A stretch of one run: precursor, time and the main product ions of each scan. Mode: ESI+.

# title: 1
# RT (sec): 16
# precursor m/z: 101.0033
m/z  relative abundance
84.0810  0.097
88.0245  0.201
90.9414  0.044
97.0293  0.081
101.0033  1.000

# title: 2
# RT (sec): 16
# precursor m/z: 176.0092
m/z  relative abundance
116.0058  0.172
125.0115  0.114
126.0094  0.038
137.0054  0.155
146.0071  1.000
147.0053  0.135

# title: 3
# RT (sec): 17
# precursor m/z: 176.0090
m/z  relative abundance
98.9763  0.047
103.9142  0.035
116.0062  0.307
117.0043  0.055
125.0099  0.153
137.0035  0.046
138.0012  0.033
146.0072  1.000
147.0042  0.139
167.0333  0.053

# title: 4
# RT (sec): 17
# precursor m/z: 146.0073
m/z  relative abundance
97.9958  0.059
103.9503  0.045
116.0083  0.359
118.0893  0.054
123.9919  0.099
124.9909  0.052
125.0103  0.260
125.1329  0.027
127.0712  0.025
132.0397  0.059
136.9408  0.077
142.9873  0.065
146.0091  1.000

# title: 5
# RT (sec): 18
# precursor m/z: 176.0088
m/z  relative abundance
107.1443  0.030
116.0050  0.285
125.0102  0.267
137.0036  0.065
146.0074  1.000
147.0085  0.035
155.0153  0.039

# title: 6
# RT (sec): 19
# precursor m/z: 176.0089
m/z  relative abundance
116.0051  0.232
125.0109  0.287
136.9956  0.036
137.0224  0.032
146.0071  1.000
147.0070  0.139

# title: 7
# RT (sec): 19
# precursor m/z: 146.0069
m/z  relative abundance
86.0596  0.068
116.0051  0.571
125.0096  0.700
126.8608  0.039
127.0408  0.110
127.0770  0.077
127.1101  0.052
132.9975  0.097
136.9567  0.048
137.0916  0.094
138.0007  0.090
146.0069  1.000

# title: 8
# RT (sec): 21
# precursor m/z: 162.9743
m/z  relative abundance
79.0212  0.131
79.0558  0.158
84.0822  0.243
84.9604  1.000
84.9978  0.122
86.0577  0.090
87.0549  0.050
102.9699  0.207
103.0369  0.144
105.0326  0.167
107.0428  0.090
108.9943  0.095
119.9817  0.149
121.1190  0.117
136.0001  0.090
138.9836  0.131
144.9834  0.090
145.9574  0.090

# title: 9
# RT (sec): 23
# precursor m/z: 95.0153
m/z  relative abundance
79.0225  0.219
95.0158  1.000

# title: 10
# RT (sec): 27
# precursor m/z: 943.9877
m/z  relative abundance
181.0262  0.102
287.1223  0.091
344.0535  0.069
402.9306  0.073
440.9148  0.088
530.9413  0.088
565.6100  0.077
571.1238  0.058
576.2056  0.069
596.1454  0.069
628.0588  0.080
638.8219  0.051
642.8123  0.080
653.3568  0.088
658.1954  0.117
673.7656  0.058
699.7314  0.062
700.0109  0.073
713.0751  0.058
814.9392  0.058
838.0274  0.077
943.9855  1.000

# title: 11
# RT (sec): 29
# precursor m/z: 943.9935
m/z  relative abundance
129.0530  0.077
143.0849  0.094
173.0798  0.098
365.1098  0.077
367.1573  0.130
440.8892  0.073
501.0330  0.081
584.8462  0.053
598.7836  0.085
651.6868  0.094
670.9148  0.057
690.7527  0.098
715.7214  0.102
765.9597  0.049
793.7596  0.065
800.5070  0.069
845.4328  0.053
865.5259  0.085
878.5967  0.094
902.7087  0.053
943.9913  1.000

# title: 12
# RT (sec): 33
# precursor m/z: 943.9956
m/z  relative abundance
125.0765  0.167
132.9864  0.118
261.1815  0.075
509.1642  0.053
549.1071  0.066
646.0746  0.154
732.1857  0.088
749.5492  0.070
775.9359  0.105
790.1360  0.110
797.6686  0.079
805.8542  0.075
811.2414  0.061
851.0413  0.070
943.9986  1.000

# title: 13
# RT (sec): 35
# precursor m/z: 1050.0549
m/z  relative abundance
129.0512  1.000
130.0560  0.123
130.1625  0.094
136.0708  0.064
521.0314  0.144
597.1798  0.075
660.6304  0.051
663.8658  0.051
739.1045  0.061
836.3986  0.059
844.7847  0.048
857.6775  0.053
874.7085  0.040
878.3552  0.048
891.0660  0.051
942.9782  0.045
943.9841  0.043
967.3340  0.080
986.7372  0.037
999.8637  0.037
1006.1060  0.048
1006.9395  0.048

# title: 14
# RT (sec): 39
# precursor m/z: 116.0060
m/z  relative abundance
75.0281  0.176
80.9350  0.099
88.0381  0.218
97.0585  0.225
97.9687  0.077
98.0592  0.176
98.9757  0.162
99.9913  0.239
113.9668  0.169
116.0057  1.000

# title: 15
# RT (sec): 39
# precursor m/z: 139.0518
m/z  relative abundance
79.0220  1.000
80.0233  0.167
98.9727  0.068
107.0030  0.133
107.9880  0.106
116.0042  0.662
121.9721  0.092
125.0131  0.311
129.9830  0.072

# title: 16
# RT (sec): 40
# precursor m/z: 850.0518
m/z  relative abundance
132.9851  0.068
175.9854  0.171
227.9279  0.089
256.9551  0.072
279.1701  0.109
311.3381  0.140
329.9720  0.113
348.9798  0.089
353.9587  0.068
359.9406  0.096
379.9522  0.065
618.1370  0.068
641.8152  0.065
651.9156  0.072
655.9716  0.065
675.9757  0.338
805.4094  0.065
807.8539  0.065
807.9979  1.000
808.8751  0.075
808.9982  0.358
850.0406  0.259

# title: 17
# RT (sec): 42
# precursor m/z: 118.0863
m/z  relative abundance
95.0032  0.146
118.0863  1.000

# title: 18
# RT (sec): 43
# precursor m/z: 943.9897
m/z  relative abundance
175.0335  0.105
536.0358  0.097
554.8255  0.069
595.2530  0.069
692.8484  0.081
700.6702  0.121
738.7260  0.077
747.9656  0.052
769.6202  0.089
774.7538  0.081
783.6026  0.081
792.4186  0.052
816.4863  0.065
820.0797  0.065
823.7063  0.141
857.8657  0.060
943.9937  1.000

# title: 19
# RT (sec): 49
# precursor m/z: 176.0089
m/z  relative abundance
98.9771  0.039
100.9992  0.036
107.0004  0.056
116.0054  0.269
116.1383  0.033
117.0021  0.038
125.0117  0.139
126.0121  0.054
134.0136  0.034
135.0013  0.036
137.0013  0.059
146.0078  1.000
147.0053  0.132
149.1645  0.032
155.0124  0.051
167.0258  0.057

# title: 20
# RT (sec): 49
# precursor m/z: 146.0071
m/z  relative abundance
84.9578  0.133
86.0034  0.084
86.9920  0.042
98.9817  0.060
116.0061  0.616
117.9974  0.084
123.9909  0.078
125.0098  0.305
125.9605  0.060
125.9887  0.089
126.0093  0.070
134.0161  0.081
137.0001  0.060
146.0061  1.000

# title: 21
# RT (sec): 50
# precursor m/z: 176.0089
m/z  relative abundance
106.9960  0.051
116.0052  0.338
125.0103  0.202
134.0233  0.035
137.0029  0.113
146.0076  1.000
147.0039  0.092
160.0209  0.033
170.9662  0.031

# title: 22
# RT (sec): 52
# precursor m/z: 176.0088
m/z  relative abundance
98.9785  0.040
116.0052  0.271
117.0002  0.031
125.0103  0.181
126.0085  0.039
136.9648  0.038
137.0006  0.122
137.1436  0.062
145.9202  0.030
146.0078  1.000
147.0032  0.127
153.0117  0.034
155.0121  0.078

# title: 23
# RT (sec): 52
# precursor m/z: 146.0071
m/z  relative abundance
74.9013  0.040
79.0206  0.056
84.0793  0.049
113.0088  0.084
116.0033  0.405
116.9614  0.089
117.0087  0.073
120.9827  0.047
123.9903  0.117
125.0112  0.159
126.9468  0.059
133.9790  0.059
137.0033  0.103
144.0088  0.082
146.0062  1.000

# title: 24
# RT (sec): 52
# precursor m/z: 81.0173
m/z  relative abundance
76.5159  0.072
81.0176  1.000

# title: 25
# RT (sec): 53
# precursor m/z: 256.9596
m/z  relative abundance
111.1144  0.126
134.9558  0.296
135.9529  0.091
150.9514  0.095
152.9650  0.103
152.9969  0.126
154.9633  0.134
175.9798  0.095
178.9433  0.447
180.9810  0.095
181.0611  0.075
193.8126  0.123
196.9566  1.000
197.9576  0.115
199.0910  0.095
214.9319  0.126
230.9603  0.103
236.0171  0.107
241.2561  0.119
247.0547  0.083
247.0847  0.138
256.9624  0.439

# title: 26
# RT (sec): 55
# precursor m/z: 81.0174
m/z  relative abundance
80.0228  0.244
81.0159  1.000

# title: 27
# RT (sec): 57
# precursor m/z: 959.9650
m/z  relative abundance
172.0929  0.090
188.9203  0.094
453.9534  0.090
549.8579  0.069
608.8553  0.069
617.8054  0.129
658.6988  0.086
669.8198  0.073
693.9727  0.202
714.8091  0.107
714.9452  0.069
742.0508  0.077
744.7736  0.086
782.9592  0.086
808.0154  0.142
819.0667  0.069
825.9752  0.094
826.8269  0.133
838.6258  0.107
939.8589  0.094
957.9897  0.429
959.9632  1.000

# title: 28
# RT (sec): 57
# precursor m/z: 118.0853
m/z  relative abundance
74.9438  0.075
97.5090  0.094
106.5152  0.103
118.0865  1.000

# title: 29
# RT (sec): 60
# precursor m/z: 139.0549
m/z  relative abundance
79.0204  1.000
95.0091  0.088
96.9962  0.085
98.9781  0.113
116.0004  0.130
116.9890  0.113
117.0053  0.109
119.9970  0.123
125.0116  0.106
126.0135  0.116
127.0149  0.102
134.9958  0.120

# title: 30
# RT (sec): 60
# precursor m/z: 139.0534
m/z  relative abundance
79.0218  1.000
95.0093  0.179
95.0474  0.047
96.9931  0.062
97.0284  0.039
107.0164  0.069
109.0023  0.075
109.1504  0.075
116.0038  0.188
116.9315  0.069
116.9886  0.101
125.0116  0.121
126.0065  0.058
137.0183  0.071

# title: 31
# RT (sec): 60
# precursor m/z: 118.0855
m/z  relative abundance
74.9564  0.171
98.9713  0.112
116.0020  0.146
118.0861  1.000

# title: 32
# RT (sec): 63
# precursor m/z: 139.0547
m/z  relative abundance
79.0212  1.000
80.0208  0.103
96.9909  0.099
97.9982  0.134
102.9691  0.154
103.0088  0.130
112.0765  0.083
116.9667  0.071
117.0015  0.198
125.0083  0.206
126.0149  0.130
134.9721  0.091
139.0543  0.225

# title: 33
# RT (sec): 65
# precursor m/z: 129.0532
m/z  relative abundance
86.9592  0.105
88.9494  0.076
117.9977  0.142
118.0258  0.229
127.0078  0.131
129.0528  1.000

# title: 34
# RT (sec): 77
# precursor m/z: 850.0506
m/z  relative abundance
80.9485  0.110
140.0681  0.086
162.9473  0.114
212.9178  0.086
215.0214  0.094
234.9131  0.090
348.9774  0.122
385.2383  0.090
615.6099  0.129
675.9154  0.094
675.9866  0.102
676.8371  0.098
676.9871  0.090
687.3528  0.106
692.7711  0.125
718.6313  0.122
725.7316  0.090
805.9852  0.110
807.7977  0.102
808.0023  1.000
808.9897  0.106
850.0394  0.514

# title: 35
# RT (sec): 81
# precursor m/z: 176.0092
m/z  relative abundance
98.9751  0.047
107.0013  0.087
116.0055  0.227
116.9842  0.036
125.0095  0.143
136.9988  0.068
146.0072  1.000
146.9755  0.032
147.0056  0.120
148.0047  0.061
152.9516  0.042
153.0017  0.056
154.0037  0.032
155.0148  0.031
159.0714  0.032
165.0065  0.034

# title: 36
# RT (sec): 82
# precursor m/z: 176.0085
m/z  relative abundance
79.0191  0.031
84.9529  0.031
85.0643  0.036
90.9479  0.036
97.0988  0.037
98.9776  0.040
102.9769  0.031
106.9613  0.035
115.9825  0.035
116.0062  0.177
125.0089  0.135
125.8323  0.037
126.0113  0.053
126.1460  0.033
130.0230  0.039
136.9994  0.047
139.9703  0.043
146.0069  1.000
147.0120  0.045
163.9809  0.037
166.9851  0.033
176.0125  0.071

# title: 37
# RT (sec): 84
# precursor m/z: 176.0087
m/z  relative abundance
116.0071  0.188
117.0029  0.067
118.0035  0.034
125.0104  0.212
139.0242  0.033
145.9788  0.038
146.0076  1.000
146.1931  0.040
147.0041  0.143
148.0024  0.030
149.0199  0.038
155.0146  0.034

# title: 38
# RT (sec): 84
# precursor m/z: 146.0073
m/z  relative abundance
83.0879  0.111
84.8743  0.048
84.9595  0.236
86.0956  0.070
87.0450  0.092
98.9761  0.089
103.0513  0.125
111.0425  0.118
114.9867  0.100
116.0065  0.122
119.9708  0.063
125.0114  0.550
126.0093  0.122
127.0747  0.092
134.0131  0.162
137.0051  0.103
142.9815  0.096
146.0083  1.000

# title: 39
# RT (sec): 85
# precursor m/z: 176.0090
m/z  relative abundance
84.9604  0.033
93.0719  0.034
97.1072  0.053
98.9768  0.064
107.0014  0.030
116.0064  0.162
117.0089  0.064
124.9489  0.041
125.0109  0.165
134.9546  0.035
134.9850  0.040
136.9714  0.033
143.0155  0.034
145.0326  0.041
146.0075  1.000
147.0045  0.085

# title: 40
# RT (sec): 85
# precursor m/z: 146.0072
m/z  relative abundance
84.9620  0.076
98.9747  0.083
99.0812  0.086
107.0335  0.108
114.9974  0.101
116.0053  0.194
125.0103  1.000
134.9966  0.237
137.0047  0.158
146.0077  0.586

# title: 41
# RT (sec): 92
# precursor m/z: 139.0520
m/z  relative abundance
79.0212  1.000
93.0718  0.039
96.9967  0.042
97.9905  0.037
114.9715  0.043
116.0062  0.435
120.9928  0.042
125.0120  0.114
133.9781  0.053

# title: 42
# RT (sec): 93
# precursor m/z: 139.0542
m/z  relative abundance
79.0213  1.000
80.0216  0.108
81.0314  0.095
83.0502  0.061
98.9747  0.082
107.0003  0.066
116.0047  0.370
117.0012  0.069
120.9954  0.156
125.0108  0.249
126.0095  0.153
128.0129  0.159
133.0774  0.058
134.9432  0.053

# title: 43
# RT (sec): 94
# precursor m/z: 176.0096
m/z  relative abundance
98.9725  0.038
116.0052  0.150
125.0117  0.157
134.0153  0.047
137.0030  0.125
138.0032  0.031
146.0069  1.000
147.0029  0.223
155.0138  0.099
157.1255  0.052

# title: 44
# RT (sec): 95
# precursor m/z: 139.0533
m/z  relative abundance
78.9837  0.078
79.0206  1.000
95.0820  0.078
107.0016  0.140
111.9701  0.065
115.0067  0.058
116.0070  0.570
117.0010  0.218
125.0117  0.553
137.0203  0.123
139.0527  0.164

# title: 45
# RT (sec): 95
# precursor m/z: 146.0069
m/z  relative abundance
95.0146  0.033
98.9766  0.042
100.0220  0.053
100.0780  0.044
102.9725  0.047
106.9989  0.038
107.9990  0.056
111.1171  0.026
116.0076  0.224
116.1062  0.038
116.9832  0.038
123.9904  0.091
125.0106  0.457
126.8317  0.018
137.0061  0.061
138.9928  0.030
146.0063  1.000

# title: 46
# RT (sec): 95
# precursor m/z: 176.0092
m/z  relative abundance
84.9605  0.046
91.0607  0.031
116.0040  0.127
125.0103  0.125
137.0037  0.154
138.0027  0.069
142.9811  0.033
145.9737  0.049
146.0066  1.000
147.0058  0.116
155.0106  0.064
156.0097  0.034
159.1057  0.036
176.0098  0.084

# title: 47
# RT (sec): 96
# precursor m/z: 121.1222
m/z  relative abundance
79.0243  0.158
79.0747  0.158
84.9598  0.247
86.0028  0.247
88.0220  0.205
100.0045  0.315
100.8938  0.164
103.1099  0.158
104.0165  0.281
109.0154  0.651
109.9866  0.267
118.0254  1.000
121.1235  0.349

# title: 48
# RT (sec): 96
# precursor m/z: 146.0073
m/z  relative abundance
84.9603  0.071
101.0617  0.033
106.9994  0.102
116.0054  0.364
116.9839  0.077
118.0612  0.025
118.9436  0.020
123.9911  0.199
125.0083  0.188
127.0737  0.036
132.9933  0.058
135.0123  0.048
136.9527  0.039
137.0931  0.029
146.0074  1.000

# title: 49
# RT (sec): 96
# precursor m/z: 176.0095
m/z  relative abundance
106.9966  0.033
108.0026  0.040
116.0063  0.213
125.0093  0.126
146.0074  1.000
147.0082  0.047
170.9634  0.033
176.0126  0.079

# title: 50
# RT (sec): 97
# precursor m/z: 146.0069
m/z  relative abundance
84.9602  0.015
112.0282  0.047
114.9881  0.056
116.0059  0.268
117.0054  0.040
117.9846  0.034
122.0184  0.039
123.0087  0.025
123.9627  0.034
123.9903  0.059
124.0116  0.027
125.0106  0.185
126.0108  0.039
127.0720  0.039
134.9176  0.081
137.0022  0.092
137.1634  0.035
137.9998  0.041
141.0037  0.017
144.0454  0.036
146.0067  1.000

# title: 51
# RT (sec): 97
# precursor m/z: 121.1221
m/z  relative abundance
79.0200  0.463
79.0717  0.342
86.0058  0.305
95.0003  0.329
103.1090  0.671
109.0212  0.780
118.0265  1.000
119.0221  0.354
121.1222  0.646

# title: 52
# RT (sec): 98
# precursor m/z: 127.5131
m/z  relative abundance
97.9936  0.136
99.0799  0.074
107.0172  0.105
107.9561  0.062
116.0065  0.934
116.9675  0.089
117.0060  0.384
118.9469  0.132
123.9893  0.248
124.0231  0.140
125.0116  1.000
125.0402  0.066
125.1307  0.043
126.0112  0.140

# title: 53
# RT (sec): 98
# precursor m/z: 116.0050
m/z  relative abundance
76.0267  0.184
88.0774  0.144
93.0375  0.138
107.0024  0.144
116.0041  1.000

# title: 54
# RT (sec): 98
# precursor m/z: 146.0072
m/z  relative abundance
98.9752  0.055
98.9993  0.032
107.0028  0.081
109.1011  0.034
116.0049  0.417
117.0022  0.080
121.9885  0.041
122.0226  0.051
123.0213  0.032
123.9911  0.129
125.0115  0.071
125.1152  0.023
131.9681  0.035
136.9589  0.037
136.9975  0.046
141.0238  0.028
146.0075  1.000

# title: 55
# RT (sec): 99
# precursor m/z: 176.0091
m/z  relative abundance
106.9962  0.088
116.0062  0.264
117.0060  0.041
119.0479  0.031
125.0110  0.269
137.0040  0.049
137.1169  0.030
146.0081  1.000
147.0043  0.072
155.0134  0.031

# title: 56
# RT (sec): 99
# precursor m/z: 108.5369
m/z  relative abundance
78.0010  0.611
86.0021  0.333
87.0050  1.000
95.0070  0.861
104.0171  0.569
105.0131  0.250

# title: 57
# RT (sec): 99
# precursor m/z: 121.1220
m/z  relative abundance
78.0987  0.299
79.0213  0.306
79.0759  0.224
95.0071  0.150
97.9889  0.156
98.0115  0.163
100.0171  0.190
101.8806  0.231
103.1129  0.299
105.0135  0.170
109.0186  1.000
118.0258  0.578

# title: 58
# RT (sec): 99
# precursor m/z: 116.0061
m/z  relative abundance
98.9754  0.045
113.9696  0.067
116.0062  1.000

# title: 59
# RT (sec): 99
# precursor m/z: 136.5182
m/z  relative abundance
79.0209  0.208
95.0140  0.091
106.9984  0.302
107.9997  0.081
116.0055  0.977
125.0102  1.000
127.1512  0.071
134.9178  0.084

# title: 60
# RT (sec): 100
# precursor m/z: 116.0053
m/z  relative abundance
93.0390  0.355
95.0092  0.419
116.0053  1.000

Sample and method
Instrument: maXis
This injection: run type: blank
Data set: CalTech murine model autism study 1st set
